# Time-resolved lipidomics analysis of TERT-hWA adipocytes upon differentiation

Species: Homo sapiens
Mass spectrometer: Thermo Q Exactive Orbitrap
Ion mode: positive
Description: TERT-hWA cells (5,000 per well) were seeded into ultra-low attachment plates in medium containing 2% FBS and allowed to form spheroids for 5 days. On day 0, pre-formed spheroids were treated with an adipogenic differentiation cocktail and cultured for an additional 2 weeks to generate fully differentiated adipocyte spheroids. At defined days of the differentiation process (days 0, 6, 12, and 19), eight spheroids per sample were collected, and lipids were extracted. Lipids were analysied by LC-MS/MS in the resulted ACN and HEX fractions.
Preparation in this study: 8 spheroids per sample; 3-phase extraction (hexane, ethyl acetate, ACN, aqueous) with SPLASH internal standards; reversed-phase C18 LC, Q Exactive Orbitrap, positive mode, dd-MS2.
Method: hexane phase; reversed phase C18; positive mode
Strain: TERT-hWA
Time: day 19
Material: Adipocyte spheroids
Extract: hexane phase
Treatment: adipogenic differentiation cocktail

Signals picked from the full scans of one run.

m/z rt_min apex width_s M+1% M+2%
384.3474 22.26 4.9e4 22 - -
562.5208 22.26 4.4e4 19 - -
624.8480 22.30 2.6e5 362 - -
515.8925 22.30 1.4e5 314 - -
298.3470 22.30 1.0e5 799 - -
321.2406 22.30 5.2e4 24 - -
334.8371 22.30 4.9e4 25 - -
762.8214 22.30 4.6e4 28 - -
422.8822 22.35 2.2e5 370 - -
546.8321 22.35 1.8e5 314 - -
490.8700 22.35 1.6e5 314 - -
614.8193 22.35 1.5e5 360 - -
696.6076 22.35 1.3e5 16 - -
558.8576 22.35 1.1e5 357 - -
1026.9971 22.35 8.4e4 11 - -
709.8260 22.35 7.0e4 338 - -
606.7879 22.35 5.5e4 279 - -
615.4881 22.35 5.2e4 43 - -
751.5633 22.35 4.8e4 22 - -
787.8427 22.35 4.5e4 27 - -
573.8507 22.39 1.0e5 317 - -
641.8385 22.39 7.9e4 360 - -
651.8674 22.39 7.8e4 322 - -
563.8223 22.39 5.8e4 298 - -
252.1809 22.44 5.5e4 84 - -
594.6026 22.44 5.1e4 162 - -
389.2543 22.44 4.4e4 30 - -
447.9046 22.48 2.1e5 365 - -
464.3741 22.48 1.7e5 721 41 -
414.1837 22.48 6.2e4 306 - -
319.2846 22.48 5.3e4 127 - -
531.4781 22.48 4.4e4 33 - -
462.1472 22.53 7.8e4 359 - -
308.2073 22.53 5.6e4 81 - -
369.2984 22.53 4.9e4 54 - -
283.1755 22.53 4.4e4 33 - -
962.9121 22.58 1.6e5 16 57 -
893.8376 22.58 7.8e4 19 - -
920.8647 22.58 6.0e4 11 - -
777.8137 22.58 5.6e4 54 - -
304.3003 22.66 5.0e4 76 - -
773.2755 22.66 4.9e4 27 - -
317.1943 22.66 4.2e4 24 - -
818.7818 22.71 6.0e4 245 - -
389.3464 22.71 5.2e4 33 - -
480.8414 22.75 1.3e5 319 - -
332.8402 22.75 4.7e4 13 - -
541.4514 22.80 4.7e4 92 - -
866.8189 22.84 6.6e4 16 - -
372.1364 22.89 4.4e4 52 - -
330.1703 22.89 4.2e4 49 - -
958.8813 22.93 2.7e5 19 70 27
963.8371 22.93 1.6e5 22 64 -
616.8163 22.93 9.0e4 362 - -
352.2342 22.93 4.6e4 95 - -
836.8081 23.02 7.4e4 11 - -
560.5217 23.02 5.4e4 258 - -
577.5395 23.07 7.8e4 322 - -
434.7810 23.07 6.1e4 43 - -
429.8441 23.07 5.1e4 52 - -
368.2919 23.07 4.8e4 25 - -
363.3109 23.07 4.6e4 19 - -
305.1724 23.07 4.5e4 35 - -
631.8100 23.12 5.3e4 249 - -
751.5634 23.12 4.2e4 22 - -
289.1777 23.12 3.9e4 25 - -
953.7943 23.16 1.2e5 17 51 -
328.2487 23.16 4.6e4 17 - -
311.2205 23.16 4.4e4 14 - -
571.4362 23.16 4.1e4 30 - -
402.3584 23.21 4.4e4 22 - -
272.2224 23.25 4.8e4 60 - -
334.8374 23.25 4.6e4 63 - -
499.9054 23.30 5.7e4 226 - -
298.2460 23.30 5.0e4 109 - -
317.1362 23.30 4.1e4 25 - -
291.8718 23.34 4.4e4 51 - -
317.1153 23.39 1.7e5 298 - -
828.8108 23.39 8.7e4 304 - -
389.3464 23.39 4.7e4 119 - -
283.1756 23.43 4.9e4 107 - -
278.2694 23.43 4.8e4 97 - -
325.1629 23.43 4.4e4 30 - -
281.1365 23.43 4.0e4 30 - -
266.1965 23.48 4.1e4 27 - -
762.8209 23.48 3.9e4 30 - -
927.7785 23.52 9.0e4 14 - -
773.2753 23.52 4.9e4 19 - -
672.7783 23.52 4.8e4 68 - -
371.8850 23.57 5.1e4 112 - -
321.2059 23.57 4.1e4 30 - -
274.1884 23.57 4.0e4 22 - -
430.2442 23.66 9.5e4 293 - -
684.8041 23.66 7.1e4 311 - -
604.7907 23.71 5.8e4 252 - -
516.4271 23.71 4.7e4 46 - -
434.7809 23.71 4.5e4 32 - -
576.5360 23.75 1.9e5 335 - -
991.8677 23.75 9.2e4 19 - -
271.0332 23.75 7.7e4 238 - -
305.1725 23.75 4.9e4 99 - -
349.2367 23.75 4.4e4 14 - -
289.9319 23.75 4.1e4 22 - -
986.9124 23.80 1.1e5 19 73 -
355.2819 23.80 6.1e4 232 - -
571.4362 23.80 5.6e4 176 - -
880.8338 23.84 2.9e5 19 58 -
336.5681 23.84 5.8e4 68 - -
317.1361 23.84 4.1e4 22 - -
885.7899 23.89 1.8e5 19 57 -
810.7524 23.93 4.5e4 19 - -
421.8889 23.93 4.3e4 29 - -
832.2419 23.93 4.2e4 19 - -
965.8520 23.98 2.7e5 21 68 -
317.1942 23.98 4.7e4 40 - -
454.2935 24.11 5.1e4 161 - -
585.3769 24.11 3.9e4 13 - -
263.6846 24.15 5.1e4 16 - -
369.2978 24.15 4.7e4 46 - -
371.1016 24.15 4.6e4 16 - -
311.2205 24.15 4.6e4 91 - -
328.2485 24.15 4.5e4 21 - -
287.9618 24.15 4.2e4 27 - -
332.3316 24.20 4.1e4 29 - -
352.9832 24.24 5.6e4 313 - -
308.9407 24.24 4.0e4 13 - -
736.5441 24.29 4.5e4 69 - -
536.8036 24.33 6.8e4 303 - -
268.1993 24.33 5.1e4 119 - -
384.3473 24.33 4.4e4 146 - -
680.8670 24.33 4.3e4 11 - -
274.1886 24.33 3.9e4 29 - -
939.8364 24.38 2.3e5 19 63 -
429.3195 24.38 5.3e4 244 - -
413.3235 24.38 4.6e4 35 - -
341.9301 24.38 4.1e4 16 - -
488.9563 24.42 5.7e4 287 - -
409.9184 24.42 4.5e4 32 - -
336.2021 24.42 4.4e4 51 - -
356.3891 24.42 4.3e4 46 - -
297.1686 24.42 4.0e4 14 - -
588.5531 24.47 5.7e4 266 - -
507.8600 24.47 4.8e4 54 - -
385.2923 24.51 6.0e4 162 - -
777.8134 24.51 5.4e4 188 - -
672.7783 24.51 4.6e4 53 - -
355.2893 24.51 4.0e4 19 - -
336.5682 24.56 5.2e4 29 - -
300.2170 24.56 5.1e4 125 - -
321.2059 24.56 4.6e4 53 - -
432.2812 24.65 4.7e4 16 - -
439.8724 24.69 6.1e4 295 - -
674.7754 24.69 5.8e4 67 - -
378.2128 24.69 5.1e4 13 - -
702.5372 24.69 4.1e4 32 - -
548.8291 24.73 1.2e5 317 - -
316.2122 24.73 5.1e4 37 - -
277.1782 24.73 4.6e4 148 - -
310.9133 24.73 4.4e4 45 - -
351.0997 24.78 1.5e5 290 - -
284.2223 24.78 5.6e4 56 - -
421.8892 24.78 3.8e4 24 - -
988.9279 24.82 1.0e5 21 59 -
908.8653 24.82 7.7e4 29 69 -
993.8836 24.82 5.9e4 19 - -
913.8251 24.82 5.1e4 19 - -
256.0796 24.82 4.1e4 34 - -
274.1714 24.87 6.8e4 343 - -
434.7809 24.87 5.6e4 48 - -
310.2002 24.87 4.4e4 27 - -
287.1473 24.87 3.6e4 37 - -
463.1315 24.91 4.3e4 75 - -
326.3420 24.91 3.9e4 16 - -
612.8795 24.95 6.9e4 246 - -
368.2920 24.95 5.1e4 64 - -
311.2948 24.95 3.9e4 29 - -
601.4720 25.00 4.2e4 13 - -
309.1678 25.04 4.5e4 29 - -
341.2671 25.04 4.3e4 34 - -
498.4008 25.04 3.9e4 24 - -
565.8190 25.04 3.7e4 21 - -
394.3016 25.09 7.2e4 311 - -
538.8004 25.09 6.3e4 319 - -
402.3584 25.09 4.6e4 104 - -
281.2108 25.09 4.2e4 29 - -
570.4373 25.13 2.2e5 276 - -
548.3761 25.13 4.9e4 56 - -
297.1314 25.13 4.7e4 43 - -
289.1778 25.13 4.5e4 107 - -
762.8212 25.13 3.7e4 21 - -
567.5741 25.13 3.6e4 24 - -
304.1757 25.18 4.6e4 32 - -
406.7861 25.18 4.3e4 53 - -
369.2979 25.18 3.7e4 48 - -
420.9687 25.22 6.1e4 295 - -
761.2217 25.22 4.4e4 21 - -
962.9121 25.26 1.8e5 19 74 -
967.8677 25.26 1.3e5 16 56 -
371.8850 25.26 5.0e4 154 - -
304.3003 25.26 4.8e4 170 - -
